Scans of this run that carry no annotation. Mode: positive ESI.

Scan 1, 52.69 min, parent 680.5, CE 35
strong (>30%): 662.7 663.3
medium (5-30%): 339.3 340.4 471.0 500.4 561.4 596.1 619.8 631.4 634.5 635.3 643.2 645.5 648.4 649.3 661.7
weak (<5%): 210.2 399.1 423.1 452.5 517.6 534.9 536.2 567.4 606.4 607.6 653.4

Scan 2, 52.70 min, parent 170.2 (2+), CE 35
strong (>30%): 59.0 238.2 252.2 280.3
medium (5-30%): 58.0 60.0 114.2 140.7 253.3 266.3 281.2
weak (<5%): 112.7 210.3 239.3 268.3 282.3

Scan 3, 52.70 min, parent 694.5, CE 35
strong (>30%): 663.3
weak (<5%): 607.3

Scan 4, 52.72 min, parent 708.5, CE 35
strong (>30%): 663.3
medium (5-30%): 607.3 662.7 664.3

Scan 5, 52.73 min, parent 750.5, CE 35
strong (>30%): 663.3
medium (5-30%): 587.6 607.4
weak (<5%): 551.2 588.5 665.2 690.5 731.3 732.6

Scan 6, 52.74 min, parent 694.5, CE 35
strong (>30%): 663.3
weak (<5%): 607.2

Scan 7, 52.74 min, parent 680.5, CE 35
strong (>30%): 663.3
medium (5-30%): 280.2 339.3 340.5 571.2 599.4 617.4 621.4 622.2 631.2 634.3 635.2 644.8 649.2 661.7 662.5
weak (<5%): 210.3 360.2 423.3 424.3 471.4 475.3 498.1 533.5 603.1 608.0 613.4 636.8

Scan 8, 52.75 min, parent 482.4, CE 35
strong (>30%): 283.2 465.1

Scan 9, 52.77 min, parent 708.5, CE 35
strong (>30%): 663.3
medium (5-30%): 607.3 664.3
weak (<5%): 608.3

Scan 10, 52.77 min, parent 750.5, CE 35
strong (>30%): 663.3
medium (5-30%): 587.4 607.4 665.3
weak (<5%): 588.5 606.7 666.4 704.4 718.4 731.6

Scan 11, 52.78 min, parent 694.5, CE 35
strong (>30%): 663.3
weak (<5%): 607.3

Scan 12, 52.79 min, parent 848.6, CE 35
strong (>30%): 635.2
medium (5-30%): 309.0 757.1 830.4 831.3
weak (<5%): 339.1 391.2 397.2 469.1 529.3 550.9 560.3 575.3 581.9 591.1 734.9 739.7 742.8 756.2 770.2 787.3 790.5 813.2 829.4

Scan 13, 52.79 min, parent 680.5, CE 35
strong (>30%): 339.4 661.6 662.9 663.6
medium (5-30%): 224.2 340.4 408.6 411.4 606.6 613.2 616.6 617.4 618.5 620.5 627.3 631.3 635.5 644.4 648.7 649.5
weak (<5%): 210.1 280.4 459.2 498.4 585.5 597.3 599.4 645.3

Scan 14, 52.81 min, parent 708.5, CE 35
strong (>30%): 663.3 664.4
medium (5-30%): 607.3
weak (<5%): 608.4

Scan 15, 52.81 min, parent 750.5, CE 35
strong (>30%): 663.4
medium (5-30%): 607.2 662.7
weak (<5%): 587.6 588.6 664.9 666.4 669.6 691.1 731.5 732.6

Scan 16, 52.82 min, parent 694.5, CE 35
strong (>30%): 663.3
weak (<5%): 607.3

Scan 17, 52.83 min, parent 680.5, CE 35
strong (>30%): 339.3 649.4 662.7 663.5
medium (5-30%): 210.0 340.3 603.2 617.3 621.4 631.3 634.2 644.3 648.7 661.5
weak (<5%): 280.3 295.3 423.1 442.6 492.7 499.6 527.3 536.5 567.2 575.8 588.6 607.0 620.3 645.1

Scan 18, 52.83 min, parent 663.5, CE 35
strong (>30%): 551.3 607.2
weak (<5%): 495.4

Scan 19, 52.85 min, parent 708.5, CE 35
strong (>30%): 663.3
medium (5-30%): 607.3 664.3

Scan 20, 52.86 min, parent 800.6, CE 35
strong (>30%): 493.4 503.4 585.5 637.4 638.3 647.4 665.0 747.1
medium (5-30%): 463.4 478.9 522.7 549.2 597.2 603.5 646.7 656.1 662.1 719.4 733.4 739.3 740.8 741.5 754.7 763.8 764.6 765.5 782.4 783.2

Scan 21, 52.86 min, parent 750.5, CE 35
strong (>30%): 663.4
medium (5-30%): 607.3
weak (<5%): 551.0 664.9 665.6 689.6 701.4 719.3

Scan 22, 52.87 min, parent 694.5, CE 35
strong (>30%): 663.3
weak (<5%): 607.3

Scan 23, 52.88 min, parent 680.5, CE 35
strong (>30%): 339.3 662.5 663.4
medium (5-30%): 340.4 440.2 517.5 524.6 569.6 570.5 588.6 599.2 613.3 617.1 624.3 631.2 634.5 644.9 649.2 661.7
weak (<5%): 281.2 294.0 353.6 437.2 547.6 595.7 635.6 645.6 650.7

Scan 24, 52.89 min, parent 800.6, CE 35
strong (>30%): 503.3 647.3
medium (5-30%): 585.4 603.3 623.3 629.5 665.1 747.2 765.3
weak (<5%): 309.3 413.3 463.4 485.4 521.1 602.5 637.4 729.4 764.3

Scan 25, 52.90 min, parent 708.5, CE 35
strong (>30%): 663.3
medium (5-30%): 607.2

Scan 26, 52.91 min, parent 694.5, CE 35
strong (>30%): 663.3
weak (<5%): 607.3

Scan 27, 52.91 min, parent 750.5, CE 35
strong (>30%): 663.3
medium (5-30%): 587.5 607.4 662.4
weak (<5%): 588.6 664.7 665.3 731.4

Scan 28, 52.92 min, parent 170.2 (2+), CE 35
strong (>30%): 59.0 238.2 252.2 280.2
medium (5-30%): 58.0 60.0 114.0 140.6 239.2 253.3 266.3 281.2
weak (<5%): 86.1 112.6 182.2 210.2 226.2

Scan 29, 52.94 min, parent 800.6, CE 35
strong (>30%): 503.3 647.3
medium (5-30%): 309.3 585.4 603.2 623.2 629.3 665.1 746.8 747.5 765.2
weak (<5%): 269.2 413.3 485.4 521.0 637.3 729.3

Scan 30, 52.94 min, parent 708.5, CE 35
strong (>30%): 663.3
medium (5-30%): 607.3

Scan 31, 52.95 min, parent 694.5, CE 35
strong (>30%): 663.3
weak (<5%): 607.2

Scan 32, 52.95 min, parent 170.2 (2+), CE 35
strong (>30%): 59.0 238.2 252.2 280.2
medium (5-30%): 58.0 60.1 114.1 140.7 210.2 253.3 266.3 281.2
weak (<5%): 86.1 182.1 226.2 239.2 282.3

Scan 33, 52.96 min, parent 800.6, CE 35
strong (>30%): 493.3 504.4 549.4 639.7 685.3 745.6 783.6
medium (5-30%): 331.2 481.4 519.3 521.3 523.6 568.4 586.4 601.2 629.6 638.9 648.6 671.5 703.7 704.5 725.5 727.9 741.6 744.0 752.4 756.1 765.9

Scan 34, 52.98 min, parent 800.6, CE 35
strong (>30%): 503.3 647.5
medium (5-30%): 309.3 585.5 603.3 629.3 646.8 665.2 747.3
weak (<5%): 413.3 485.4 521.3 584.8 602.6 623.2 637.4 664.3 729.3 763.4 764.5 765.3

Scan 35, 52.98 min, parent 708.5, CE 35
strong (>30%): 663.3
medium (5-30%): 607.3

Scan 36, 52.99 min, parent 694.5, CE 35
strong (>30%): 663.3
weak (<5%): 607.3

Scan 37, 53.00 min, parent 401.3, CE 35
strong (>30%): 145.2 173.1 187.2
medium (5-30%): 133.1 157.1 159.2 169.0 171.1 183.2 185.1 197.1 199.3 201.1 209.1 215.2 221.2 223.2 235.1 239.2 265.2 275.3 277.2 278.2 279.3 317.3 343.5 345.4 383.3

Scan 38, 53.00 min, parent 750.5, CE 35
strong (>30%): 663.3
medium (5-30%): 587.5 607.3 662.6 665.3
weak (<5%): 588.5 664.4 666.4 731.3 732.5

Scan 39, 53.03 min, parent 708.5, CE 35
strong (>30%): 663.3
medium (5-30%): 607.2

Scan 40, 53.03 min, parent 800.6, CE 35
strong (>30%): 493.4 503.3 549.3 638.6 747.3 764.8
medium (5-30%): 243.4 335.4 407.4 435.4 471.4 521.5 524.4 536.8 551.7 571.2 601.9 603.0 637.7 643.5 647.3 665.0 703.7 737.2 745.3 773.4 782.5 783.3

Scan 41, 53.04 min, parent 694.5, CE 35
strong (>30%): 663.3
weak (<5%): 607.4

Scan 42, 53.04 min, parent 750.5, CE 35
strong (>30%): 663.3
medium (5-30%): 587.5 607.4
weak (<5%): 588.5 649.2 665.5 731.4

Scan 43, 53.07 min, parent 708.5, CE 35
strong (>30%): 663.3
medium (5-30%): 607.2

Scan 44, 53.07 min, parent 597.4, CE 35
strong (>30%): 507.4 581.3
medium (5-30%): 209.3 221.1 233.3 365.3 377.3 391.2 441.3 489.4 563.4
weak (<5%): 203.2 207.3 237.3 247.2 261.2 273.2 287.4 289.3 291.2 299.2 361.3 364.4 373.4 375.2 380.9 413.3 425.3

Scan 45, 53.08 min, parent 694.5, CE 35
strong (>30%): 663.3
weak (<5%): 607.4

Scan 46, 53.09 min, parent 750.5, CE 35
strong (>30%): 663.3
medium (5-30%): 587.7 607.2 665.3
weak (<5%): 588.5 666.3 690.6 701.4 731.5 732.4

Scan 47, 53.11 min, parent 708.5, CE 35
strong (>30%): 663.3
medium (5-30%): 607.2

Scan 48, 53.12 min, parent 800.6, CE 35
strong (>30%): 493.3 503.4 549.3
medium (5-30%): 331.4 507.2 521.3 523.5 638.5 647.3 703.4 764.7 773.5 782.8
weak (<5%): 371.3 476.5 535.2 585.5 635.3 664.5 686.8 719.4 721.8 725.5 741.5 744.5 747.5 756.6 782.2

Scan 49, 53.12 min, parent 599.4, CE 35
strong (>30%): 507.5 581.4
medium (5-30%): 221.2 233.3 299.3 377.2 391.5 419.3 441.4 489.2 506.8 563.3
weak (<5%): 197.2 209.1 281.3 289.3 291.2 364.3 365.3 373.3 375.2 379.3 387.2 415.2 431.4 525.3 541.4 543.4

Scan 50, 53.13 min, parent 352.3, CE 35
strong (>30%): 335.3
medium (5-30%): 317.3
weak (<5%): 299.3

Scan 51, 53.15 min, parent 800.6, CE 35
strong (>30%): 493.3 549.2
medium (5-30%): 503.4 638.3 647.4 665.2 773.6
weak (<5%): 331.2 403.4 521.6 535.6 603.5 620.3 637.3 639.1 649.1 689.2 701.7 703.5 721.6 726.5 744.3 746.6 747.6 754.4 781.7 782.6 783.3

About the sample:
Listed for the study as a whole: Physcomitrium patens, blank sample
Acquired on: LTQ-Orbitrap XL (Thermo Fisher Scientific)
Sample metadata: treatment: control; tissue: gametophore; organism: Physcomitrium patens
Project: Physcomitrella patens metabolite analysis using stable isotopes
